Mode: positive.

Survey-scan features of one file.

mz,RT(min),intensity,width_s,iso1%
560.526,15.23,2.6e1,6,-
579.582,15.23,2.5e1,8,-
313.909,15.23,2.3e1,5,-
101.013,15.24,3.6e1,14,-
505.257,15.24,2.8e1,5,-
624.630,15.24,2.2e1,3,-
101.967,15.24,1.5e1,13,-
673.616,15.24,1.4e1,5,-
497.493,15.24,1.3e1,5,-
542.568,15.24,1.0e1,3,-
124.974,15.24,8.5e0,4,-
145.962,15.25,3.8e1,4,-
101.510,15.25,3.6e1,41,-
142.995,15.25,3.6e1,12,-
508.491,15.25,3.3e1,10,-
308.297,15.25,2.6e1,4,-
494.814,15.25,1.5e1,6,-
492.463,15.25,1.3e1,4,-
527.540,15.25,1.3e1,6,-
102.128,15.25,1.2e1,5,-
631.578,15.25,1.7e1,7,-
715.184,15.25,1.5e1,3,-
561.531,15.25,1.4e1,3,-
516.440,15.25,9.7e0,5,-
548.527,15.26,3.1e1,9,-
578.574,15.26,2.9e1,12,-
520.487,15.26,2.9e1,7,-
616.578,15.26,2.4e1,3,-
167.993,15.26,1.6e1,7,-
117.965,15.27,2.3e1,14,-
630.594,15.27,2.3e1,11,-
494.467,15.27,2.2e1,4,-
635.637,15.27,1.9e1,3,-
183.973,15.27,1.8e1,3,-
644.610,15.27,1.7e1,8,-
541.552,15.27,1.4e1,5,-
273.168,15.27,1.3e1,4,-
513.519,15.27,1.2e1,4,-
165.995,15.28,4.2e1,30,-
512.530,15.28,2.4e1,6,-
568.565,15.28,2.2e1,5,-
927.231,15.28,2.1e1,4,-
302.980,15.28,1.4e1,5,-
100.080,15.28,1.2e1,4,-
510.512,15.29,3.9e1,4,-
604.585,15.29,3.3e1,11,-
549.540,15.29,2.0e1,5,-
286.914,15.29,1.8e1,5,-
468.459,15.29,1.5e1,4,-
670.630,15.29,9.5e0,7,-
519.465,15.29,8.8e0,4,-
562.534,15.30,3.4e1,5,-
648.654,15.30,2.0e1,8,-
371.110,15.31,4.5e1,4,-
559.134,15.31,3.6e1,3,-
338.343,15.31,3.2e1,8,-
270.288,15.31,3.2e1,5,-
482.479,15.31,2.9e1,6,-
525.530,15.31,2.3e1,3,-
110.021,15.31,2.1e1,6,-
672.637,15.31,1.9e1,4,-
674.662,15.31,1.6e1,5,-
661.656,15.31,1.4e1,3,-
662.656,15.32,2.4e1,10,-
511.512,15.32,1.7e1,10,-
580.218,15.32,1.3e1,6,-
113.518,15.32,1.3e1,6,-
505.251,15.33,2.0e1,5,-
567.555,15.33,1.9e1,6,-
182.199,15.33,1.5e1,3,-
552.550,15.34,4.5e1,4,-
574.536,15.34,2.8e1,15,-
633.622,15.34,2.1e1,5,-
465.251,15.34,1.2e1,6,-
563.537,15.35,2.7e1,13,-
623.635,15.35,1.7e1,3,-
480.455,15.35,1.4e1,5,-
245.887,15.36,4.3e1,15,-
548.523,15.36,4.2e1,14,-
564.550,15.36,4.1e1,14,-
496.494,15.36,3.0e1,4,-
594.598,15.36,2.8e1,4,-
256.925,15.36,2.2e1,5,-
136.025,15.36,1.4e1,6,-
578.570,15.36,3.4e1,3,-
616.576,15.36,2.8e1,5,-
103.962,15.36,2.4e1,10,-
114.017,15.36,2.1e1,17,-
659.619,15.36,1.3e1,2,-
536.529,15.37,4.4e1,7,-
554.566,15.37,3.6e1,8,-
509.496,15.37,2.0e1,6,-
621.615,15.37,1.7e1,4,-
391.299,15.37,1.5e1,4,-
704.722,15.37,1.2e1,4,-
102.513,15.37,1.0e1,9,-
587.529,15.37,1.0e1,5,-
543.198,15.37,8.9e0,5,-
592.585,15.38,3.7e1,10,-
453.797,15.38,2.7e1,8,-
577.548,15.38,2.2e1,5,-
676.674,15.38,2.0e1,10,-
677.689,15.38,1.1e1,6,-
533.488,15.38,1.0e1,4,-
223.995,15.39,4.9e1,22,-
541.201,15.39,2.9e1,5,-
142.990,15.39,2.9e1,2,-
145.961,15.40,4.2e1,7,-
186.988,15.40,3.8e1,15,-
539.533,15.40,2.4e1,9,-
660.636,15.40,2.0e1,4,-
603.569,15.40,1.9e1,6,-
185.990,15.40,1.1e1,8,-
453.786,15.41,2.3e1,6,-
637.651,15.41,2.1e1,12,-
182.194,15.41,1.7e1,6,-
718.695,15.41,1.3e1,6,-
457.356,15.41,1.2e1,6,-
494.819,15.41,1.2e1,2,-
653.621,15.41,1.2e1,5,-
258.911,15.41,1.1e1,4,-
732.738,15.41,9.6e0,6,-
604.575,15.42,3.3e1,5,-
568.588,15.42,2.8e1,7,-
413.322,15.42,2.1e1,5,-
591.552,15.42,1.6e1,6,-
663.669,15.42,1.3e1,6,-
486.512,15.42,1.3e1,5,-
685.631,15.42,1.1e1,3,-
576.548,15.42,3.6e1,11,-
484.508,15.42,1.7e1,4,-
158.981,15.42,1.3e1,4,-
679.695,15.42,9.8e0,5,-
538.532,15.43,4.6e1,7,-
581.573,15.43,2.3e1,5,-
471.261,15.43,8.5e0,3,-
526.538,15.44,3.1e1,8,52
605.577,15.44,2.1e1,11,-
508.288,15.44,2.0e1,8,-
454.440,15.44,1.2e1,2,-
223.992,15.45,4.7e1,5,-
593.591,15.45,2.7e1,7,-
244.890,15.45,1.2e1,3,-
714.665,15.45,1.2e1,3,-
124.965,15.45,1.0e1,5,-
620.612,15.46,3.3e1,6,-
581.587,15.46,2.3e1,4,-
686.669,15.46,2.0e1,4,-
674.655,15.46,2.0e1,7,-
623.629,15.46,1.9e1,3,-
113.523,15.46,9.1e0,3,-
102.096,15.46,9.0e0,4,-
510.498,15.47,3.9e1,4,-
588.554,15.47,3.7e1,12,-
618.599,15.47,3.4e1,5,-
572.538,15.47,2.3e1,4,-
513.525,15.47,1.5e1,3,-
596.617,15.47,2.9e1,7,-
520.484,15.47,2.9e1,13,-
560.522,15.47,2.8e1,11,-
660.646,15.47,2.1e1,6,-
635.614,15.47,1.8e1,7,-
927.230,15.47,1.6e1,8,-
117.963,15.47,1.3e1,5,-
485.502,15.47,9.1e0,5,-
101.012,15.48,2.7e1,17,-
630.595,15.48,2.6e1,5,-
637.305,15.48,1.0e1,5,-
508.482,15.49,2.7e1,3,-
633.587,15.49,1.4e1,4,-
534.509,15.50,3.8e1,3,-
100.962,15.50,1.5e1,4,-
536.528,15.51,3.8e1,6,-
607.598,15.51,2.1e1,9,-
688.663,15.51,1.7e1,2,-
500.527,15.51,1.7e1,4,-
545.504,15.51,9.1e0,5,-
538.536,15.52,5.2e1,4,-
623.633,15.52,2.5e1,4,-
138.978,15.52,2.1e1,4,-
102.128,15.52,1.5e1,5,-
928.240,15.52,1.2e1,5,-
595.606,15.53,2.4e1,5,-
603.555,15.53,2.0e1,7,-
586.540,15.53,1.8e1,4,-
598.623,15.53,1.5e1,7,-
110.024,15.53,1.4e1,8,-
113.966,15.53,1.3e1,4,-
486.510,15.53,1.1e1,5,-
691.686,15.53,1.0e1,3,-
562.540,15.53,4.9e1,9,-
616.582,15.53,2.7e1,4,-
504.476,15.53,1.1e1,3,-
576.566,15.54,3.9e1,6,-
622.617,15.54,3.5e1,10,-
522.509,15.54,3.3e1,4,-
621.627,15.54,2.7e1,9,-
512.524,15.54,2.3e1,5,-
556.579,15.54,2.0e1,6,-
625.656,15.54,1.9e1,6,-
540.557,15.55,4.2e1,10,-
574.535,15.55,3.6e1,7,-
584.615,15.55,2.2e1,3,-
637.642,15.55,2.0e1,7,-
102.085,15.55,1.6e1,6,-
568.587,15.56,4.7e1,5,-
145.957,15.56,2.6e1,7,-
561.517,15.56,2.2e1,4,-
103.962,15.56,2.2e1,13,-
702.699,15.56,1.4e1,4,-
689.654,15.56,1.3e1,5,-
241.891,15.56,1.2e1,4,-
538.542,15.57,5.7e1,9,-
524.530,15.57,3.9e1,5,-
694.722,15.57,1.3e1,4,-
928.263,15.57,1.2e1,4,-
678.686,15.58,2.9e1,4,-
284.913,15.58,2.6e1,6,-
142.992,15.58,2.6e1,9,-
509.488,15.58,1.9e1,5,-
591.563,15.58,2.8e1,16,-
581.594,15.58,2.5e1,6,-
494.475,15.58,2.5e1,6,-
614.558,15.58,2.3e1,4,-
525.520,15.58,2.1e1,8,-
630.604,15.58,2.0e1,7,-
547.509,15.58,1.7e1,6,-
113.524,15.58,8.9e0,6,-
644.609,15.59,2.8e1,7,-
518.489,15.59,2.0e1,4,-
684.639,15.59,1.7e1,7,-
927.272,15.59,1.4e1,3,-
580.582,15.60,5.0e1,6,-
102.133,15.60,2.5e1,25,-
631.616,15.60,1.9e1,6,-
506.483,15.60,1.6e1,3,-
640.575,15.60,1.5e1,7,-
594.595,15.61,4.6e1,6,-
608.614,15.61,4.1e1,10,-
526.543,15.61,3.7e1,9,-
664.681,15.61,2.5e1,7,-
103.957,15.61,1.6e1,4,-
566.568,15.62,5.5e1,18,-
602.575,15.62,4.6e1,4,-
582.588,15.62,3.8e1,6,-
634.632,15.62,3.4e1,8,60
648.651,15.62,3.0e1,5,-
146.988,15.62,2.8e1,5,-
546.501,15.62,2.4e1,3,-
453.790,15.62,2.0e1,6,-
587.532,15.62,1.7e1,4,-
552.557,15.63,5.6e1,6,-
522.509,15.63,4.0e1,6,-
624.637,15.63,3.9e1,16,-
638.660,15.63,3.3e1,5,-
482.474,15.63,2.9e1,7,-
498.505,15.63,2.7e1,5,-
551.542,15.63,2.5e1,10,-
165.995,15.63,2.3e1,4,-
563.535,15.63,2.3e1,4,-
672.636,15.63,2.2e1,5,-
525.539,15.63,1.8e1,3,-
413.281,15.63,1.6e1,4,-
538.530,15.64,5.1e1,6,-
339.355,15.64,4.7e1,3,-
548.515,15.64,4.4e1,6,-
534.503,15.64,3.8e1,10,-
664.662,15.64,3.5e1,10,-
572.517,15.64,1.9e1,7,-
639.177,15.64,1.4e1,4,-
620.612,15.64,4.6e1,7,-
606.605,15.64,3.8e1,4,-
510.502,15.64,3.5e1,4,-
577.560,15.64,2.8e1,9,-
115.968,15.64,2.6e1,4,-
649.630,15.64,2.2e1,4,-
580.587,15.65,5.2e1,3,-
524.519,15.65,4.7e1,11,-
540.551,15.65,4.3e1,6,-
617.590,15.65,1.9e1,5,-
548.523,15.66,4.5e1,12,-
407.342,15.66,3.0e1,11,-
715.201,15.66,1.8e1,4,72
632.611,15.67,3.7e1,5,-
676.676,15.67,2.9e1,9,-
313.279,15.67,2.3e1,4,-
704.709,15.67,2.1e1,3,-
573.517,15.67,1.7e1,9,-
643.589,15.67,1.5e1,7,-
340.355,15.67,1.3e1,4,-
507.461,15.67,1.1e1,5,-
606.596,15.68,5.3e1,3,-
536.522,15.68,4.6e1,10,-
594.589,15.68,4.2e1,3,-
660.631,15.68,2.8e1,6,-
115.971,15.68,2.5e1,5,-
677.670,15.68,2.2e1,4,-
468.479,15.68,1.4e1,6,-
616.587,15.69,3.5e1,6,-
574.546,15.69,2.9e1,7,-
496.481,15.69,2.8e1,6,-
165.998,15.69,2.0e1,13,-
110.020,15.69,1.7e1,21,-
687.651,15.69,1.3e1,9,-
492.459,15.69,1.3e1,5,-
480.459,15.69,1.2e1,5,-
136.026,15.69,1.0e1,6,-
566.575,15.69,5.8e1,4,58
602.569,15.69,3.8e1,7,-
648.643,15.69,3.8e1,4,-
596.617,15.69,3.1e1,3,-
641.611,15.69,1.1e1,5,-
595.612,15.70,2.9e1,5,-
673.649,15.70,2.3e1,7,-
506.485,15.70,2.2e1,5,-
523.512,15.70,1.4e1,5,-
526.422,15.70,9.1e0,3,-
630.594,15.71,3.2e1,5,-
245.883,15.71,2.9e1,5,-
675.648,15.71,2.0e1,3,-
763.446,15.72,5.5e1,4,-
554.564,15.72,5.3e1,12,-
182.966,15.72,4.3e1,5,-
618.594,15.72,4.2e1,10,-
284.920,15.72,3.2e1,9,-
494.482,15.72,2.3e1,4,-
928.248,15.72,1.6e1,3,-
556.468,15.72,1.1e1,4,-
667.702,15.72,1.1e1,3,-
588.560,15.73,3.7e1,3,-
582.599,15.73,3.7e1,5,-
702.699,15.73,1.8e1,7,-
244.885,15.73,1.4e1,5,-
647.638,15.74,2.5e1,5,-
115.966,15.74,2.3e1,8,-
470.493,15.74,1.8e1,5,-
545.493,15.74,1.3e1,10,-
562.530,15.75,4.7e1,4,58
616.579,15.75,4.0e1,10,-
113.020,15.75,3.6e1,17,-
145.961,15.75,3.0e1,8,-
605.584,15.75,2.9e1,5,-
652.660,15.75,2.5e1,6,-
504.446,15.75,1.2e1,5,-
662.657,15.75,4.1e1,9,-
593.586,15.75,3.1e1,6,-
577.549,15.75,2.9e1,9,-
672.664,15.75,2.0e1,3,-
645.596,15.75,1.7e1,5,-
591.565,15.76,3.4e1,7,-
632.608,15.76,3.3e1,4,-
579.569,15.76,3.1e1,8,-
630.587,15.76,3.1e1,5,-
715.198,15.76,1.9e1,3,-
685.642,15.76,1.3e1,5,-
580.585,15.77,5.6e1,5,-
568.583,15.77,4.7e1,11,-
510.505,15.77,3.6e1,7,-
642.585,15.77,3.1e1,5,-
498.510,15.77,2.4e1,5,-
482.464,15.77,2.3e1,5,-
678.685,15.77,2.3e1,5,-
601.543,15.77,2.0e1,5,-
136.023,15.77,1.1e1,4,-
538.533,15.78,5.6e1,6,-
429.409,15.78,1.4e1,5,-
391.305,15.78,1.3e1,3,-
481.462,15.78,9.1e0,4,-
590.569,15.79,5.3e1,16,-
622.627,15.79,4.7e1,8,61
562.542,15.79,4.6e1,9,-
354.199,15.79,4.2e1,4,-
574.537,15.79,3.9e1,14,-
646.625,15.79,3.8e1,5,-
603.572,15.79,2.9e1,4,-
561.522,15.79,1.8e1,5,-
453.782,15.79,1.8e1,4,-
707.684,15.79,1.4e1,4,-
540.555,15.80,4.1e1,5,-
664.658,15.80,4.1e1,4,-
628.586,15.80,3.3e1,7,-
508.496,15.80,3.2e1,4,-
688.676,15.80,2.8e1,4,65
506.469,15.80,2.0e1,7,-
511.512,15.80,1.7e1,7,-
550.535,15.80,5.5e1,8,-
602.564,15.80,4.0e1,2,-
644.615,15.80,2.8e1,10,-
539.542,15.80,2.6e1,4,-
138.981,15.80,1.6e1,7,-
142.994,15.80,1.6e1,6,-
137.966,15.80,1.0e1,5,-
471.244,15.80,1.0e1,5,-
648.638,15.81,4.0e1,4,-
537.516,15.81,2.7e1,10,-
700.647,15.81,2.4e1,6,-
186.991,15.81,2.1e1,6,-
605.588,15.82,3.3e1,4,-
546.511,15.82,2.6e1,3,-
570.490,15.82,1.9e1,7,-
